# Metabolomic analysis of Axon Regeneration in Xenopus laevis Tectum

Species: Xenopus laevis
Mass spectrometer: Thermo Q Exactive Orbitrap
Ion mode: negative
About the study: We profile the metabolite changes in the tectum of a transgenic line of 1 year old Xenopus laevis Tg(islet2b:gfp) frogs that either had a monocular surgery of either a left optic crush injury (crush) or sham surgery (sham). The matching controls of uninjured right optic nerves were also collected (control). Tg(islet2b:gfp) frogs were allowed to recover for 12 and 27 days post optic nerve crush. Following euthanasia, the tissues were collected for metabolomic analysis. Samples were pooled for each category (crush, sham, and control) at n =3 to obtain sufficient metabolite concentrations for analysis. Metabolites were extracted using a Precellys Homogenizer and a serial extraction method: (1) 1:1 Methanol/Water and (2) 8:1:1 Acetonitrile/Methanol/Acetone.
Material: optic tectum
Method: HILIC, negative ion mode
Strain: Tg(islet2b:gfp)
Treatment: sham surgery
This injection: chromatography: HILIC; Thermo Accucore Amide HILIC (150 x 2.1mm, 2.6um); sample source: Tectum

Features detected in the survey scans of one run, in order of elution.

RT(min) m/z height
2.38 172.867 1.3e4
2.38 309.959 1.1e4
2.38 87.723 3.4e3
2.38 172.078 3.0e3
2.38 131.035 2.9e3
2.38 87.721 2.4e3
2.40 255.822 4.9e4
2.40 159.869 3.0e4
2.40 135.970 2.6e4
2.40 170.870 2.2e4
2.40 137.008 1.9e4
2.40 197.802 5.9e3
2.40 203.844 5.5e3
2.40 245.947 5.3e3
2.40 256.822 3.2e3
2.40 220.099 2.7e3
2.40 174.864 2.6e3
2.40 252.014 2.5e3
2.40 279.056 2.3e3
2.42 789.520 2.1e3
2.44 82.953 5.2e4
2.44 194.988 2.3e4
2.44 167.900 2.5e3
2.44 239.793 1.8e3
2.51 142.896 3.1e4
2.51 107.993 2.4e4
2.51 194.988 2.1e4
2.51 316.948 1.0e4
2.51 288.088 5.2e3
2.51 452.680 2.4e3
2.51 380.104 1.9e3
2.52 186.103 5.2e4
2.52 189.858 5.1e4
2.52 128.959 4.7e4
2.52 180.973 4.5e4
2.52 180.899 2.9e4
2.52 144.991 2.8e4
2.52 170.870 2.6e4
2.52 135.970 2.4e4
2.52 300.097 1.8e4
2.52 129.975 1.7e4
2.52 224.803 1.6e4
2.52 166.833 1.2e4
2.52 179.902 9.8e3
2.52 126.880 7.9e3
2.52 180.878 7.4e3
2.52 195.805 7.3e3
2.52 157.862 7.1e3
2.52 215.868 6.0e3
2.52 214.880 5.5e3
2.52 179.841 5.3e3
2.52 117.018 4.7e3
2.52 131.035 4.2e3
2.52 217.865 3.4e3
2.52 249.942 3.2e3
2.52 326.188 3.1e3
2.52 456.674 2.1e3
2.52 159.006 1.8e3
2.58 189.892 4.6e3
2.58 789.485 3.9e3
2.59 126.904 3.8e3
2.59 512.296 3.5e3
2.59 87.722 2.2e3
2.59 123.910 2.2e3
2.61 198.808 5.6e4
2.61 189.858 5.3e4
2.61 190.928 5.3e4
2.61 305.963 5.2e4
2.61 196.811 4.9e4
2.61 180.972 4.9e4
2.61 441.682 4.9e4
2.61 439.685 4.3e4
2.61 173.084 4.2e4
2.61 148.006 4.1e4
2.61 159.869 3.8e4
2.61 142.896 3.5e4
2.61 328.128 3.4e4
2.61 248.961 3.1e4
2.61 170.870 2.9e4
2.61 158.846 2.9e4
2.61 236.087 2.9e4
2.61 345.184 2.8e4
2.61 259.817 2.8e4
2.61 180.899 2.8e4
2.61 164.004 2.8e4
2.61 443.679 2.7e4
2.61 135.970 2.6e4
2.61 186.001 2.4e4
2.61 105.959 2.4e4
2.61 437.688 2.3e4
2.61 224.803 2.3e4
2.61 178.880 2.0e4
2.61 298.943 1.9e4
2.61 153.991 1.9e4
2.61 220.814 1.8e4
2.61 250.112 1.8e4
2.61 172.867 1.8e4
2.61 236.096 1.8e4
2.61 189.931 1.7e4
2.61 218.817 1.6e4
2.61 161.842 1.6e4
2.61 314.113 1.6e4
2.61 325.185 1.6e4
2.61 138.005 1.5e4
2.61 232.109 1.4e4
2.61 197.803 1.4e4
2.61 129.975 1.4e4
2.61 259.050 1.4e4
2.61 469.713 1.3e4
2.61 316.948 1.3e4
2.61 231.932 1.3e4
2.61 182.896 1.2e4
2.61 246.125 1.2e4
2.61 311.169 1.2e4
2.61 445.676 1.2e4
2.61 196.946 1.1e4
2.61 231.071 1.1e4
2.61 226.801 1.1e4
2.61 191.855 1.0e4
2.61 180.878 1.0e4
2.61 159.844 9.7e3
2.61 270.065 9.3e3
2.61 192.928 9.3e3
2.61 384.936 8.6e3
2.61 121.003 8.6e3
2.61 265.148 7.6e3
2.61 222.811 7.5e3
2.61 146.907 7.2e3
2.61 146.891 6.9e3
2.61 339.200 6.7e3
2.61 224.077 6.5e3
2.61 203.844 6.4e3
2.61 249.099 6.4e3
2.61 245.947 6.4e3
2.61 238.093 5.6e3
2.61 128.877 5.5e3
2.61 438.244 5.4e3
2.61 433.236 5.4e3
2.61 452.923 4.7e3
2.61 419.221 4.5e3
2.61 248.887 4.3e3
2.61 264.136 4.0e3
2.61 484.264 4.0e3
2.61 409.192 3.9e3
2.61 415.647 3.7e3
2.61 454.677 3.4e3
2.61 117.020 3.3e3
2.61 130.992 3.2e3
2.61 132.019 3.2e3
2.61 228.799 3.1e3
2.61 230.986 2.8e3
2.61 90.009 2.5e3
2.61 195.839 2.3e3
2.63 307.961 5.1e4
2.63 68.994 5.0e4
2.63 386.075 4.7e4
2.63 177.865 3.1e4
2.63 300.097 2.1e4
2.63 102.956 1.6e4
2.63 260.141 1.5e4
2.63 118.013 1.1e4
2.63 246.805 1.1e4
2.63 259.001 8.5e3
2.63 423.208 6.0e3
2.63 199.799 5.3e3
2.63 429.145 4.0e3
2.63 459.177 3.8e3
2.63 87.724 3.8e3
2.63 400.910 3.5e3
2.63 222.830 3.4e3
2.63 144.056 3.4e3
2.63 309.067 3.3e3
2.63 405.205 3.0e3
2.63 102.901 3.0e3
2.63 345.983 2.7e3
2.63 141.894 2.7e3
2.63 116.003 2.3e3
2.63 279.056 2.3e3
2.63 202.869 2.0e3
2.65 201.897 2.2e3
2.68 84.989 2.3e4
2.68 195.806 1.4e4
2.68 180.812 5.5e3
2.68 150.941 5.0e3
2.68 112.972 3.8e3
2.68 172.064 3.5e3
2.68 432.097 2.6e3
2.68 252.014 2.6e3
2.68 380.104 2.2e3
2.70 224.983 1.9e4
2.70 148.952 1.8e4
2.70 226.978 5.7e3
2.70 248.973 5.6e3
2.70 196.852 3.2e3
2.70 322.048 2.7e3
2.72 190.928 5.0e4
2.72 159.869 4.8e4
2.72 172.090 2.4e4
2.72 156.056 2.4e4
2.72 206.012 2.1e4
